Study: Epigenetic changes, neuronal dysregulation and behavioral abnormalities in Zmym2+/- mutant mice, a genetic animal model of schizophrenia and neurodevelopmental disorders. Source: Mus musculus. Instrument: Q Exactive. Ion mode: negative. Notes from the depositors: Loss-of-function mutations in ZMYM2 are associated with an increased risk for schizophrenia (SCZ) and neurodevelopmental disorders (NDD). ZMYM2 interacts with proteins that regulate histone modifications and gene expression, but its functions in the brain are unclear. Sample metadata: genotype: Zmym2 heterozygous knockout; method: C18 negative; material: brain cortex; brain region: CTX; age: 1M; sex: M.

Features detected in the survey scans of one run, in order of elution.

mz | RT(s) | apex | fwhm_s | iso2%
214.079 | 5 | 5.5e5 | 4 | -
212.106 | 7 | 3.5e5 | 5 | -
214.079 | 8 | 6.1e5 | 9 | -
212.052 | 10 | 2.6e5 | 2 | -
212.094 | 10 | 2.5e5 | 7 | -
212.106 | 12 | 3.6e5 | 2 | -
212.049 | 12 | 2.9e5 | 2 | -
212.044 | 13 | 5.4e5 | 2 | -
212.108 | 13 | 2.7e5 | 2 | -
145.963 | 14 | 2.8e5 | 8 | -
214.079 | 16 | 6.1e5 | 11 | 6
212.041 | 16 | 3.7e5 | 3 | -
212.045 | 16 | 3.9e5 | 2 | -
212.103 | 16 | 3.2e5 | 2 | -
126.964 | 17 | 4.7e5 | 3 | -
93.034 | 18 | 5.1e5 | 5 | -
212.042 | 18 | 3.7e5 | 3 | -
212.119 | 18 | 4.0e5 | 2 | -
212.027 | 18 | 2.8e5 | 2 | -
212.105 | 19 | 4.0e5 | 1 | -
214.080 | 20 | 5.6e5 | 4 | -
94.981 | 20 | 4.5e5 | 3 | -
312.172 | 21 | 3.0e5 | 2 | -
164.947 | 21 | 2.9e5 | 11 | -
103.920 | 22 | 8.4e5 | 3 | -
88.988 | 22 | 6.0e5 | 4 | -
183.913 | 22 | 2.7e5 | 11 | -
186.929 | 22 | 2.7e5 | 11 | -
140.986 | 22 | 6.4e5 | 3 | -
140.986 | 24 | 6.6e5 | 1 | -
231.894 | 24 | 6.1e5 | 12 | -
180.912 | 24 | 4.6e5 | 14 | -
181.897 | 24 | 2.7e5 | 11 | -
208.936 | 24 | 3.5e5 | 14 | -
143.915 | 24 | 2.7e5 | 12 | -
216.909 | 24 | 2.6e5 | 10 | -
122.976 | 25 | 6.4e5 | 6 | -
87.925 | 26 | 7.0e5 | 12 | -
88.988 | 26 | 6.7e5 | 2 | -
187.905 | 26 | 4.5e5 | 11 | -
87.008 | 26 | 3.2e5 | 15 | -
163.986 | 26 | 3.2e5 | 12 | -
181.937 | 26 | 2.9e5 | 10 | -
157.970 | 26 | 2.7e5 | 11 | -
140.986 | 26 | 7.0e5 | 3 | -
89.024 | 26 | 6.4e5 | 4 | -
146.962 | 26 | 3.5e5 | 8 | -
121.029 | 26 | 2.9e5 | 22 | -
162.893 | 26 | 2.7e5 | 15 | -
172.991 | 27 | 1.8e6 | 11 | -
103.920 | 27 | 7.7e5 | 3 | -
88.988 | 27 | 6.1e5 | 3 | -
140.986 | 28 | 7.1e5 | 3 | -
226.986 | 28 | 3.6e5 | 12 | -
162.970 | 28 | 2.8e5 | 15 | -
210.992 | 29 | 4.1e5 | 12 | -
180.981 | 30 | 1.3e6 | 12 | -
122.976 | 30 | 6.9e5 | 8 | -
88.988 | 30 | 6.2e5 | 3 | -
117.019 | 30 | 3.3e5 | 12 | -
178.965 | 30 | 2.9e5 | 15 | -
198.992 | 30 | 2.8e5 | 12 | -
115.040 | 30 | 2.6e5 | 16 | -
103.920 | 30 | 7.3e5 | 3 | -
186.970 | 30 | 3.5e5 | 8 | -
205.915 | 30 | 2.7e5 | 16 | -
225.926 | 32 | 4.8e5 | 4 | -
170.833 | 32 | 2.6e5 | 4 | -
148.950 | 32 | 4.5e5 | 4 | -
174.956 | 32 | 2.3e6 | 17 | -
172.994 | 32 | 1.3e6 | 3 | 15
244.964 | 32 | 1.3e6 | 3 | 37
136.940 | 32 | 9.6e5 | 4 | 12
278.915 | 32 | 6.9e5 | 3 | 32
177.966 | 32 | 3.6e5 | 4 | -
278.944 | 32 | 3.3e5 | 3 | 34
258.979 | 32 | 3.2e5 | 3 | -
176.969 | 32 | 3.1e5 | 4 | -
262.930 | 32 | 3.0e5 | 3 | -
387.940 | 32 | 2.9e5 | 2 | -
288.936 | 33 | 1.9e6 | 3 | -
286.974 | 33 | 1.9e6 | 3 | 27
114.989 | 33 | 1.2e6 | 4 | -
159.979 | 33 | 9.6e5 | 4 | -
303.964 | 33 | 8.2e5 | 3 | 30
302.952 | 33 | 7.9e5 | 3 | 15
305.926 | 33 | 6.8e5 | 3 | 16
208.961 | 33 | 6.0e5 | 4 | -
386.939 | 33 | 5.8e5 | 3 | -
322.941 | 33 | 5.8e5 | 3 | 27
188.972 | 33 | 5.2e5 | 16 | -
194.956 | 33 | 4.4e5 | 3 | -
320.955 | 33 | 4.1e5 | 3 | 28
400.954 | 33 | 4.0e5 | 3 | -
388.936 | 33 | 2.6e5 | 3 | -
130.984 | 33 | 1.5e6 | 4 | 15
307.907 | 33 | 4.3e5 | 3 | -
341.887 | 33 | 3.8e5 | 2 | 14
416.932 | 33 | 3.7e5 | 3 | 26
300.990 | 33 | 3.0e5 | 3 | 25
164.935 | 33 | 1.7e6 | 4 | -
402.916 | 33 | 4.7e5 | 3 | 31
193.959 | 33 | 3.7e5 | 3 | -
149.937 | 33 | 3.6e5 | 4 | -
147.921 | 33 | 2.6e5 | 4 | -
146.962 | 33 | 5.7e5 | 6 | -
244.897 | 33 | 4.7e5 | 3 | -
324.897 | 33 | 4.6e5 | 3 | 13
270.943 | 33 | 3.7e5 | 3 | -
322.916 | 33 | 2.7e5 | 3 | -
294.893 | 33 | 2.7e5 | 3 | -
120.945 | 33 | 2.7e5 | 4 | -
175.968 | 34 | 2.6e6 | 4 | -
156.963 | 34 | 7.3e5 | 4 | -
261.954 | 34 | 5.9e5 | 3 | -
197.852 | 34 | 3.4e5 | 3 | -
195.855 | 34 | 3.1e5 | 3 | -
191.946 | 34 | 6.8e5 | 15 | -
259.078 | 34 | 6.5e5 | 2 | 17
186.970 | 34 | 4.2e5 | 2 | -
232.922 | 34 | 3.8e5 | 5 | 17
243.956 | 35 | 3.3e5 | 2 | -
162.940 | 35 | 3.3e5 | 2 | -
324.092 | 35 | 2.9e5 | 2 | -
193.926 | 35 | 2.6e5 | 5 | -
226.966 | 35 | 2.5e6 | 2 | 13
294.953 | 35 | 1.0e6 | 2 | 13
362.941 | 35 | 4.6e5 | 2 | -
164.947 | 35 | 3.3e5 | 4 | -
230.076 | 35 | 2.7e5 | 2 | -
225.099 | 36 | 1.7e6 | 4 | -
378.915 | 36 | 8.8e5 | 2 | 18
310.927 | 36 | 7.9e5 | 2 | 19
186.929 | 36 | 5.5e5 | 3 | -
140.980 | 36 | 4.6e5 | 3 | -
240.981 | 36 | 4.3e5 | 2 | -
392.931 | 36 | 3.7e5 | 2 | -
242.943 | 36 | 3.5e5 | 5 | -
254.917 | 36 | 3.1e5 | 3 | -
242.939 | 36 | 2.9e5 | 2 | -
131.082 | 36 | 9.8e5 | 5 | -
307.102 | 36 | 9.2e5 | 4 | -
394.889 | 36 | 8.4e5 | 2 | 23
270.891 | 36 | 6.3e5 | 5 | -
281.924 | 36 | 4.7e5 | 4 | -
349.912 | 36 | 3.8e5 | 2 | -
326.902 | 36 | 3.4e5 | 2 | -
408.905 | 36 | 3.2e5 | 3 | -
197.963 | 36 | 2.8e5 | 3 | -
202.903 | 36 | 2.8e5 | 6 | -
330.906 | 36 | 2.7e5 | 4 | -
241.091 | 36 | 1.4e6 | 4 | -
365.885 | 36 | 4.4e5 | 4 | -
410.864 | 36 | 3.4e5 | 3 | -
433.021 | 36 | 3.3e5 | 4 | -
449.847 | 36 | 2.9e5 | 3 | -
281.073 | 36 | 2.9e5 | 3 | -
517.836 | 36 | 2.8e5 | 2 | -
349.060 | 36 | 2.7e5 | 3 | -
213.085 | 36 | 2.6e6 | 4 | -
393.040 | 36 | 3.9e5 | 3 | -
293.087 | 36 | 3.5e5 | 4 | -
262.918 | 36 | 3.1e5 | 4 | -
533.809 | 36 | 2.8e5 | 2 | -
173.104 | 37 | 2.3e6 | 5 | -
127.001 | 37 | 2.2e6 | 2 | -
145.949 | 37 | 1.1e6 | 6 | -
229.059 | 37 | 8.2e5 | 4 | -
365.034 | 37 | 5.3e5 | 4 | -
532.956 | 37 | 4.6e5 | 3 | -
381.008 | 37 | 4.1e5 | 4 | -
297.898 | 37 | 3.6e5 | 5 | -
409.014 | 37 | 3.5e5 | 4 | -
536.883 | 37 | 3.4e5 | 4 | -
346.880 | 37 | 3.3e5 | 5 | -
464.969 | 37 | 3.3e5 | 4 | -
600.943 | 37 | 3.3e5 | 3 | -
381.859 | 37 | 3.1e5 | 5 | -
560.963 | 37 | 2.8e5 | 4 | -
207.931 | 37 | 2.5e5 | 5 | -
544.989 | 37 | 2.5e5 | 4 | -
316.947 | 37 | 2.3e6 | 5 | -
468.896 | 37 | 9.2e5 | 4 | -
448.995 | 37 | 5.7e5 | 4 | -
788.768 | 37 | 5.5e5 | 3 | -
384.935 | 37 | 4.1e5 | 4 | -
516.982 | 37 | 3.5e5 | 3 | -
616.917 | 37 | 3.2e5 | 4 | -
704.806 | 37 | 6.1e5 | 4 | -
722.778 | 37 | 5.0e5 | 3 | -
477.001 | 37 | 3.9e5 | 4 | -
492.975 | 37 | 2.9e5 | 5 | -
400.909 | 37 | 2.1e6 | 5 | -
552.857 | 37 | 1.3e6 | 4 | -
804.742 | 37 | 1.1e6 | 4 | -
263.097 | 37 | 5.0e5 | 4 | -
806.740 | 37 | 5.0e5 | 4 | -
821.717 | 37 | 2.9e5 | 3 | -
718.822 | 38 | 2.9e5 | 3 | -
370.825 | 38 | 2.7e5 | 5 | -
802.782 | 38 | 2.9e5 | 4 | -
652.792 | 38 | 2.6e6 | 4 | 31
736.754 | 38 | 2.3e6 | 4 | 37
636.818 | 38 | 1.4e6 | 4 | -
720.780 | 38 | 1.4e6 | 4 | -
650.834 | 38 | 6.5e5 | 4 | -
566.873 | 38 | 5.9e5 | 4 | -
620.844 | 38 | 4.9e5 | 4 | -
818.757 | 38 | 4.9e5 | 4 | -
512.901 | 38 | 3.6e5 | 3 | -
482.911 | 38 | 3.5e5 | 4 | -
638.817 | 38 | 3.5e5 | 4 | -
682.782 | 39 | 1.8e6 | 3 | 36
262.976 | 39 | 1.6e6 | 4 | -
582.846 | 39 | 1.6e6 | 4 | 23
502.842 | 39 | 1.5e6 | 4 | -
820.716 | 39 | 1.4e6 | 4 | -
498.885 | 39 | 1.4e6 | 4 | 20
666.808 | 39 | 1.3e6 | 4 | 28
750.770 | 39 | 1.0e6 | 4 | 39
616.791 | 39 | 8.2e5 | 3 | -
570.829 | 39 | 7.7e5 | 4 | -
600.816 | 39 | 7.2e5 | 3 | -
834.731 | 39 | 5.9e5 | 4 | -
734.796 | 39 | 5.8e5 | 4 | -
330.963 | 39 | 5.5e5 | 4 | -
680.824 | 39 | 5.3e5 | 3 | -
768.742 | 39 | 4.9e5 | 3 | -
672.763 | 39 | 3.5e5 | 4 | -
520.815 | 39 | 2.9e5 | 4 | -
531.835 | 39 | 2.8e5 | 3 | -
664.850 | 39 | 2.7e5 | 3 | -
768.702 | 39 | 2.0e6 | 3 | 56
586.803 | 39 | 1.5e6 | 4 | 15
836.690 | 39 | 1.1e6 | 4 | 70
822.714 | 39 | 7.7e5 | 4 | -
612.836 | 39 | 6.8e5 | 3 | -
414.924 | 39 | 6.5e5 | 4 | -
376.927 | 39 | 5.4e5 | 3 | -
444.914 | 39 | 5.1e5 | 3 | -
533.793 | 39 | 3.3e5 | 3 | -
354.852 | 39 | 3.0e5 | 5 | -
614.794 | 39 | 2.1e6 | 3 | -
430.898 | 39 | 1.8e6 | 4 | 15
346.937 | 39 | 1.8e6 | 4 | 7
194.988 | 39 | 1.0e6 | 4 | -
782.718 | 39 | 8.6e5 | 3 | 54
632.727 | 39 | 7.4e5 | 3 | -
628.810 | 39 | 6.4e5 | 3 | -
688.737 | 39 | 4.1e5 | 3 | -
712.773 | 39 | 4.1e5 | 2 | -
360.953 | 39 | 4.0e5 | 3 | -
772.699 | 39 | 3.9e5 | 3 | -
569.833 | 39 | 3.4e5 | 3 | -
764.785 | 39 | 3.4e5 | 2 | -
308.939 | 39 | 3.3e5 | 3 | -
756.725 | 39 | 2.9e5 | 3 | -
302.838 | 39 | 2.7e5 | 5 | -
212.921 | 39 | 2.5e6 | 3 | -
446.872 | 39 | 2.4e6 | 3 | 22
598.820 | 39 | 2.2e6 | 4 | -
546.807 | 39 | 2.0e6 | 2 | -
534.789 | 39 | 1.9e6 | 3 | 18
462.846 | 39 | 1.9e6 | 3 | -
700.714 | 39 | 1.7e6 | 3 | 51
142.975 | 39 | 1.7e6 | 3 | -
548.765 | 39 | 1.6e6 | 3 | -
698.756 | 39 | 1.5e6 | 3 | 45
766.744 | 39 | 1.4e6 | 3 | -
310.898 | 39 | 1.2e6 | 3 | -
630.768 | 39 | 1.1e6 | 3 | -
784.676 | 39 | 1.0e6 | 3 | 62
394.859 | 39 | 9.2e5 | 2 | -
210.962 | 39 | 9.2e5 | 4 | -
544.849 | 39 | 9.0e5 | 3 | -
532.831 | 39 | 8.7e5 | 3 | -
528.875 | 39 | 8.0e5 | 3 | -
548.805 | 39 | 7.6e5 | 2 | -
714.730 | 39 | 7.1e5 | 3 | -
478.820 | 39 | 6.7e5 | 2 | -
560.823 | 39 | 6.3e5 | 2 | -
460.888 | 39 | 6.2e5 | 3 | -
464.843 | 39 | 6.2e5 | 2 | -
696.798 | 39 | 6.0e5 | 3 | -
392.901 | 39 | 5.4e5 | 2 | -
501.846 | 39 | 5.4e5 | 4 | -
632.767 | 39 | 5.0e5 | 3 | -
596.862 | 39 | 4.8e5 | 3 | -
780.760 | 39 | 4.7e5 | 3 | -
585.807 | 39 | 4.5e5 | 4 | -
476.862 | 39 | 4.3e5 | 3 | -
292.965 | 39 | 4.3e5 | 3 | -
604.776 | 39 | 4.2e5 | 3 | -
634.725 | 39 | 3.9e5 | 3 | -
798.691 | 39 | 3.7e5 | 2 | -
644.785 | 39 | 3.3e5 | 2 | -
620.750 | 39 | 3.3e5 | 3 | -
704.711 | 39 | 3.3e5 | 2 | -
630.807 | 39 | 3.2e5 | 2 | -
716.727 | 39 | 3.2e5 | 3 | -
480.818 | 39 | 2.9e5 | 2 | -
396.857 | 39 | 2.8e5 | 2 | -
646.743 | 39 | 2.7e5 | 2 | -
718.687 | 39 | 2.7e5 | 2 | -
464.804 | 40 | 1.9e6 | 3 | -
550.763 | 40 | 6.4e5 | 3 | -
562.781 | 40 | 4.6e5 | 2 | -
503.929 | 40 | 4.0e5 | 2 | -
716.689 | 40 | 3.8e5 | 3 | -
214.919 | 40 | 3.4e5 | 3 | -
755.814 | 40 | 3.0e5 | 2 | -
226.936 | 40 | 2.7e5 | 2 | -
557.901 | 40 | 1.3e6 | 2 | 26
809.786 | 40 | 8.0e5 | 2 | -
466.802 | 40 | 6.9e5 | 3 | -
286.864 | 40 | 6.1e5 | 6 | -
541.927 | 40 | 6.0e5 | 2 | -
587.890 | 40 | 4.8e5 | 1 | -
671.852 | 40 | 4.6e5 | 1 | -
655.878 | 40 | 4.2e5 | 2 | -
759.770 | 40 | 3.7e5 | 1 | -
603.863 | 40 | 3.6e5 | 1 | -
811.784 | 40 | 3.5e5 | 2 | -
457.966 | 40 | 3.4e5 | 2 | -
693.876 | 40 | 3.3e5 | 2 | -
827.759 | 40 | 3.2e5 | 1 | -
421.927 | 40 | 2.4e6 | 1 | -
405.953 | 40 | 2.3e6 | 2 | 14
337.966 | 40 | 2.2e6 | 2 | -
321.992 | 40 | 2.1e6 | 2 | -
573.875 | 40 | 2.0e6 | 2 | 33
489.914 | 40 | 1.9e6 | 2 | 23
505.888 | 40 | 1.7e6 | 2 | -
657.837 | 40 | 1.5e6 | 2 | 39
589.849 | 40 | 1.5e6 | 2 | -
641.863 | 40 | 1.3e6 | 2 | 30
389.979 | 40 | 1.2e6 | 2 | -
725.824 | 40 | 1.1e6 | 2 | 43
741.798 | 40 | 1.1e6 | 2 | 46
473.940 | 40 | 1.0e6 | 2 | -
254.004 | 40 | 9.4e5 | 2 | -
673.811 | 40 | 9.3e5 | 2 | -
437.901 | 40 | 9.1e5 | 1 | -
353.940 | 40 | 8.8e5 | 2 | -
625.888 | 40 | 7.9e5 | 2 | -
306.018 | 40 | 7.7e5 | 2 | -
709.850 | 40 | 7.3e5 | 2 | -
238.031 | 40 | 7.2e5 | 2 | -
825.760 | 40 | 6.4e5 | 2 | -
757.773 | 40 | 6.2e5 | 2 | -
423.925 | 40 | 5.7e5 | 1 | -
591.847 | 40 | 5.6e5 | 2 | -
521.862 | 40 | 5.5e5 | 2 | -
793.812 | 40 | 5.4e5 | 2 | -
739.839 | 40 | 4.9e5 | 2 | -
507.886 | 40 | 4.9e5 | 2 | -
675.809 | 40 | 4.4e5 | 2 | -
605.823 | 40 | 4.2e5 | 1 | -
571.917 | 40 | 4.1e5 | 2 | -
419.969 | 40 | 4.0e5 | 2 | -
435.943 | 40 | 3.9e5 | 1 | -
823.801 | 40 | 3.7e5 | 1 | -
519.903 | 40 | 3.6e5 | 1 | -
777.838 | 40 | 3.2e5 | 2 | -
463.011 | 40 | 3.2e5 | 1 | -
269.978 | 40 | 3.2e5 | 1 | -
439.899 | 40 | 3.2e5 | 2 | -
109.004 | 40 | 3.1e5 | 8 | -
339.963 | 40 | 2.9e5 | 1 | -
723.866 | 40 | 2.8e5 | 2 | -
795.811 | 40 | 2.8e5 | 1 | -
639.904 | 40 | 2.6e5 | 2 | -
601.881 | 40 | 1.4e6 | 1 | -
194.103 | 40 | 7.9e5 | 2 | -
227.101 | 40 | 6.9e5 | 1 | -
478.984 | 40 | 2.9e5 | 1 | -
433.959 | 41 | 2.5e6 | 1 | -
449.933 | 41 | 2.4e6 | 1 | -
349.998 | 41 | 2.2e6 | 1 | -
533.894 | 41 | 1.7e6 | 1 | -
381.946 | 41 | 1.7e6 | 1 | -
517.920 | 41 | 1.7e6 | 1 | -
282.011 | 41 | 1.5e6 | 1 | -
266.037 | 41 | 1.1e6 | 1 | -
465.907 | 41 | 1.0e6 | 1 | -
417.985 | 41 | 9.2e5 | 1 | -
329.916 | 41 | 5.9e5 | 1 | -
334.024 | 41 | 5.3e5 | 1 | -
367.969 | 41 | 3.9e5 | 1 | -
383.944 | 41 | 3.4e5 | 1 | -
156.028 | 41 | 1.9e6 | 1 | -
451.036 | 41 | 1.5e6 | 1 | -
255.107 | 41 | 1.4e6 | 1 | -
242.078 | 41 | 1.2e6 | 2 | -
467.009 | 41 | 1.0e6 | 1 | -
519.023 | 41 | 1.0e6 | 1 | -
142.012 | 41 | 9.7e5 | 1 | -
435.062 | 41 | 9.0e5 | 1 | -
466.035 | 41 | 8.5e5 | 1 | -
187.996 | 41 | 7.8e5 | 1 | -
